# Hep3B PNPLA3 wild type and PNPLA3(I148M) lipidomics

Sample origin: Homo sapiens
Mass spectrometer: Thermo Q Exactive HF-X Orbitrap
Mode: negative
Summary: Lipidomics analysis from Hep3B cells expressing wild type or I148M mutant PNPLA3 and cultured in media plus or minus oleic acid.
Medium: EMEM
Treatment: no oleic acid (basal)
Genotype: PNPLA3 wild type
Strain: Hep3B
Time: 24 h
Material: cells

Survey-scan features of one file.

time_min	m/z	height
5.44	281.2484	7.8e5
5.44	859.5872	4.8e5
5.46	793.6288	8.5e5
5.46	762.6002	7.6e5
5.46	384.9351	5.7e5
5.93	465.3040	2.7e6
6.19	813.5975	1.1e6
6.25	793.6289	4.2e5
6.52	745.6102	1.1e6
6.75	492.3458	6.2e5
7.12	859.5874	6.1e5
7.12	762.6002	5.7e5
7.13	813.5974	2.4e6
7.13	793.6287	7.9e5
7.13	384.9351	5.5e5
7.33	231.9313	1.8e6
7.33	235.9257	1.4e6
7.33	249.9778	4.5e5
7.48	865.5023	7.3e6
7.48	793.6286	7.8e5
7.59	791.4870	1.2e6
7.59	562.3875	4.3e5
7.73	536.3718	5.0e5
7.92	817.5027	5.4e5
8.07	776.4990	5.7e5
8.24	805.5024	4.1e5
8.29	867.5180	9.3e5
8.39	855.5028	9.7e5
8.41	381.3372	5.3e5
8.53	796.5134	1.7e6
8.61	446.3761	6.1e5
8.62	708.4602	5.7e5
8.75	226.9780	8.3e5
8.76	793.5025	3.6e6
8.79	734.4762	3.2e6
8.81	248.9601	4.9e6
8.81	855.5027	2.3e6
8.84	769.5711	1.1e6
8.87	719.4874	8.7e5
8.91	887.5058	4.8e5
8.93	819.5183	1.4e7
8.93	813.5975	3.4e6
8.93	881.5184	2.1e6
8.93	793.6286	1.3e6
8.96	719.5345	7.2e6
8.96	659.5122	4.8e5
8.99	780.4821	6.0e5
9.08	745.5029	2.5e6
9.11	822.5291	4.0e6
9.11	869.5184	9.1e5
9.16	704.4664	4.1e5
9.19	722.4978	1.7e7
9.19	662.4764	5.1e5
9.20	845.5340	4.7e5
9.20	795.5189	4.4e5
9.22	745.5501	1.4e7
9.22	685.5274	8.5e5
9.22	790.4852	5.2e5
9.23	769.5709	6.8e5
9.23	813.5378	4.9e5
9.25	734.4764	5.6e6
9.28	898.5602	4.8e5
9.31	848.5444	3.2e6
9.31	778.5143	1.3e6
9.31	810.5303	5.8e5
9.34	821.5336	5.7e5
9.35	816.5008	5.8e5
9.35	688.4903	5.2e5
9.37	748.5135	1.8e7
9.41	881.5182	1.5e7
9.41	760.4919	1.3e7
9.41	771.5181	1.0e6
9.41	949.5061	4.9e5
9.41	940.5662	4.5e5
9.41	828.4794	4.4e5
9.43	836.5452	4.9e5
9.49	798.5290	7.5e6
9.49	907.5339	5.2e6
9.49	660.4609	1.5e6
9.59	806.4978	1.0e7
9.60	710.4766	3.5e6
9.60	564.4029	9.3e5
9.60	828.4794	4.0e5
9.62	874.5605	6.2e5
9.66	824.5447	7.0e6
9.66	686.4764	3.1e6
9.66	826.5509	1.2e6
9.68	774.5290	1.2e7
9.68	833.5178	5.3e6
9.68	952.2346	7.1e5
9.68	772.5180	7.1e5
9.68	951.2342	7.0e5
9.69	832.5134	4.5e6
9.75	857.5183	5.1e7
9.75	925.5062	1.1e6
9.75	1084.6631	7.3e5
9.77	1271.7465	2.0e6
9.77	786.5064	1.1e6
9.77	725.6413	1.0e6
9.77	693.4711	5.2e5
9.78	736.4920	1.5e7
9.78	733.5500	6.2e6
9.78	759.5187	7.3e5
9.80	231.9312	5.6e5
9.83	883.5341	5.3e7
9.83	821.5345	1.2e6
9.84	951.5212	1.4e6
9.84	762.5997	4.3e5
9.84	820.5153	4.3e5
9.84	673.5275	4.2e5
9.89	762.5048	9.5e5
9.92	909.5498	1.6e6
9.93	800.5448	5.3e6
9.95	782.4978	7.6e6
9.95	732.4823	3.8e6
9.96	719.4869	2.1e6
9.96	836.5448	8.3e5
9.99	248.9600	3.0e6
10.01	712.4923	3.7e6
10.02	736.5167	3.9e6
10.04	859.5341	1.6e6
10.04	745.5030	1.1e6
10.05	808.5134	4.4e6
10.05	748.4882	7.9e5
10.05	862.5607	6.0e5
10.10	769.5029	6.3e5
10.11	824.5449	4.1e7
10.11	892.5320	1.2e6
10.11	764.5267	9.7e5
10.14	758.4978	2.0e6
10.16	765.5270	4.0e5
10.17	1068.6682	5.2e6
10.18	762.5312	4.8e6
10.18	774.5049	1.4e6
10.20	850.5602	1.1e7
10.20	721.5028	9.0e5
10.22	895.5339	7.2e5
10.23	871.5340	6.4e5
10.26	736.4922	2.9e7
10.26	804.4792	7.4e5
10.27	828.5628	2.0e6
10.27	821.5330	8.1e5
10.27	784.5133	5.2e5
10.31	847.5493	4.8e5
10.32	674.4764	4.4e5
10.33	812.5452	1.6e6
10.33	771.5182	4.3e5
10.37	762.5063	3.0e7
10.37	747.5181	6.1e6
10.37	859.5341	5.9e6
10.37	746.6093	1.6e6
10.37	830.4935	7.3e5
10.38	729.6153	7.2e6
10.39	719.5863	5.0e5
10.42	883.5341	4.9e6
10.42	554.4786	1.6e6
10.42	820.5137	1.1e6
10.44	797.6025	8.9e6
10.44	622.4661	2.0e6
10.44	724.4926	1.2e6
10.44	739.5105	7.6e5
10.44	726.6440	4.6e5
10.44	843.5922	4.4e5
10.45	773.5338	1.4e7
10.45	700.4923	1.2e6
10.45	847.5338	7.4e5
10.45	760.5576	5.8e5
10.47	885.5490	4.9e6
10.47	838.5608	1.6e6
10.47	906.6160	5.7e5
10.50	909.5502	1.2e6
10.50	753.5419	8.9e5
10.50	383.3528	5.3e5
10.50	833.5184	4.5e5
10.51	762.5315	1.5e6
10.53	788.5455	3.6e6
10.53	777.6336	2.2e6
10.54	774.5344	8.6e6
10.54	709.6465	2.0e6
10.56	784.5133	2.6e6
10.57	871.5340	5.9e6
10.57	750.5056	4.0e6
10.57	897.5495	1.7e6
10.57	746.4977	7.2e5
10.62	747.5661	1.1e8
10.62	687.5434	6.8e6
10.62	815.5546	2.8e6
10.62	1450.1321	2.2e6
10.62	808.5110	1.3e6
10.62	877.5237	4.8e5
10.65	740.5469	1.5e7
10.65	731.6223	7.0e5
10.65	799.6103	6.3e5
10.65	1443.1115	4.9e5
10.66	648.4819	2.0e6
10.66	814.5597	1.2e6
10.67	580.4943	3.4e6
10.67	739.5416	9.6e5
10.69	810.5284	8.1e5
10.69	1553.1259	7.9e5
10.71	850.5603	4.7e7
10.72	918.5477	1.0e6
10.75	1556.0868	8.1e5
10.76	876.5758	7.9e6
10.78	782.6377	5.1e6
10.78	729.6153	5.0e6
10.78	659.5132	1.8e6
10.79	773.5339	3.3e6
10.79	745.6103	2.3e6
10.79	690.5075	1.5e6
10.79	1456.0583	8.9e5
10.79	739.5101	6.9e5
10.79	365.3422	4.9e5
10.79	747.5207	4.3e5
10.79	710.6494	4.2e5
10.79	750.6083	4.0e5
10.79	732.4962	4.0e5
10.81	799.5495	4.2e6
10.81	726.5083	1.7e6
10.81	818.5168	1.1e6
10.81	733.5022	6.1e5
10.81	563.2278	4.1e5
10.81	761.5332	4.0e5
10.81	505.3506	4.0e5
10.82	750.5293	5.4e7
10.82	744.5636	4.4e6
10.82	248.9600	2.8e6
10.82	712.4925	1.1e6
10.84	762.5080	1.1e8
10.84	698.5578	4.5e5
10.85	812.5504	1.4e6
10.87	1468.0362	1.2e6
10.88	830.4955	1.5e6
10.90	859.5340	2.5e6
10.90	1526.0212	1.1e6
10.91	766.5192	4.5e5
10.92	1494.0526	2.5e6
10.94	773.5811	2.8e6
10.94	1482.0735	1.0e6
10.94	838.5592	6.6e5
10.94	1552.0352	5.3e5
10.97	776.5449	1.8e8
10.97	716.5212	4.5e6
10.97	885.5497	2.8e6
10.97	844.5318	2.3e6
10.97	1520.0681	2.2e6
10.97	662.4768	8.7e5
10.97	782.8870	6.4e5
10.97	776.1605	6.1e5
10.97	770.2787	5.6e5
10.98	1508.0896	3.9e6
10.98	856.5113	8.9e5
11.00	788.5234	6.8e7
11.01	780.5567	8.1e5
11.03	776.6102	1.1e6
11.03	776.6526	4.5e5
11.04	909.5490	1.0e7
11.04	1570.0821	5.3e5
11.04	1546.0837	4.4e5
11.06	1534.1040	1.5e6
11.06	810.5273	4.8e5
11.06	802.6473	4.1e5
11.08	826.5605	1.1e8
11.10	1558.1053	2.5e6
11.10	1608.1198	1.1e6
11.11	1584.1206	1.3e6
11.11	826.4867	4.8e5
11.13	826.4683	7.3e5
11.14	894.5472	1.4e6
11.14	1634.1364	5.5e5
11.16	1420.0372	4.3e5
11.17	688.4921	2.4e7
11.19	861.5494	9.5e6
11.19	792.5553	6.3e5
11.20	852.5757	3.1e7
11.20	860.5450	7.0e5
11.20	873.5492	4.7e5
11.20	920.5645	4.5e5
11.22	787.5496	5.8e5
11.24	834.5290	3.7e7
11.24	1520.0685	5.7e5
11.24	856.5111	4.7e5
11.24	1566.0720	4.3e5
11.26	749.5808	1.5e6
11.26	840.5519	7.4e5
11.27	1454.0217	6.3e5
11.27	1574.0359	4.7e5
11.27	738.1376	4.3e5
11.29	738.5080	1.4e8
11.29	714.5079	2.7e7
11.29	568.4942	1.8e6
11.29	1478.0210	1.4e6
11.29	1470.0526	9.6e5
11.29	1546.0845	6.8e5
11.30	806.4956	1.6e6
11.30	1504.0372	1.1e6
11.30	879.5947	8.2e5
11.30	899.5647	6.4e5
11.30	636.4818	5.2e5
11.32	1496.0684	1.8e6
11.32	738.8714	4.5e5
11.33	805.5696	1.9e6
11.34	760.5134	9.6e6
11.34	1625.0639	5.5e5
11.34	802.6476	4.5e5
11.36	721.5028	4.0e6
11.37	802.5604	6.6e7
11.37	1522.0838	1.5e6
11.37	214.4060	6.7e5
11.37	1561.1234	5.8e5
11.37	1617.0945	5.8e5
11.37	885.0907	4.8e5
11.39	885.5499	2.3e8
11.39	1651.0791	2.7e6
11.39	231.9312	2.3e6
11.39	953.5368	1.8e6
11.39	1772.1059	1.8e6
11.39	1643.1107	1.6e6
11.39	877.9206	7.4e5
11.39	893.2793	7.1e5
11.39	1634.0739	6.4e5
11.39	221.3935	4.5e5
11.39	221.3870	4.4e5
11.39	770.7218	4.4e5
11.39	894.2963	4.1e5
11.40	764.5234	1.2e8
11.40	1530.0533	1.3e6
11.40	758.3989	4.6e5
11.42	747.5185	2.3e7
11.42	832.5106	1.5e6
11.42	1548.0965	5.6e5
11.42	1669.1222	4.5e5
11.46	1586.1356	3.9e5
11.48	911.5653	5.7e6
11.48	786.5292	2.6e6
11.48	870.5478	1.1e6
11.48	848.5439	9.4e5
11.49	790.5377	9.1e6
11.55	714.5080	3.0e7
11.55	814.5594	7.1e5
11.56	773.5338	1.6e6
11.56	761.5787	1.2e6
11.56	782.4951	6.9e5
11.56	1499.0860	4.4e5
11.62	810.5290	2.4e7
11.64	740.5238	3.7e7
11.64	808.5109	8.9e5
11.64	864.5762	7.1e5
11.67	746.5131	4.1e6
11.68	840.5763	1.0e6
11.68	726.5080	5.7e5
11.70	836.5441	1.0e7
11.74	764.5469	8.8e6
11.74	772.5288	1.7e6
11.74	797.5351	8.0e5
11.77	797.6043	4.1e7
11.77	796.5982	2.7e6
11.77	873.5496	1.6e6
11.77	865.5909	1.1e6
11.78	878.5914	2.5e6
11.78	752.5235	2.1e6
11.78	737.5831	8.4e5
11.80	824.5449	7.9e5
11.83	828.5760	2.8e7
11.83	786.5293	3.8e6
11.84	896.5631	7.7e5
11.86	790.5615	2.9e7
11.86	852.5758	7.7e6
11.86	861.5496	2.9e6
11.87	1096.6991	6.3e5
11.88	858.5492	8.4e5
11.90	709.5519	3.5e6
11.91	1099.2711	5.8e5
11.93	854.5908	8.5e6
11.94	775.5502	1.5e6
11.94	801.5655	7.8e5
11.96	740.5239	1.5e7
11.96	875.5653	4.3e5
11.97	816.5766	9.3e6
11.99	764.5233	3.3e7
11.99	702.5080	5.5e6
12.00	887.5652	1.2e7
12.00	832.5105	9.4e5
12.01	911.5653	2.9e6
12.06	766.5380	1.7e7
12.09	728.5238	8.5e6
12.09	840.5759	2.0e6
12.09	866.5922	9.1e5
12.10	722.5133	1.9e6
12.13	668.5472	4.3e5
12.15	582.5101	3.3e7
12.15	778.5384	4.1e6
12.15	536.5044	3.0e6
12.15	572.4813	1.4e6
12.15	599.5003	1.1e6
12.16	752.5237	1.6e7
12.16	650.4976	1.5e7
12.16	861.5499	8.7e5
12.17	862.5575	8.5e5
12.17	820.5110	4.9e5
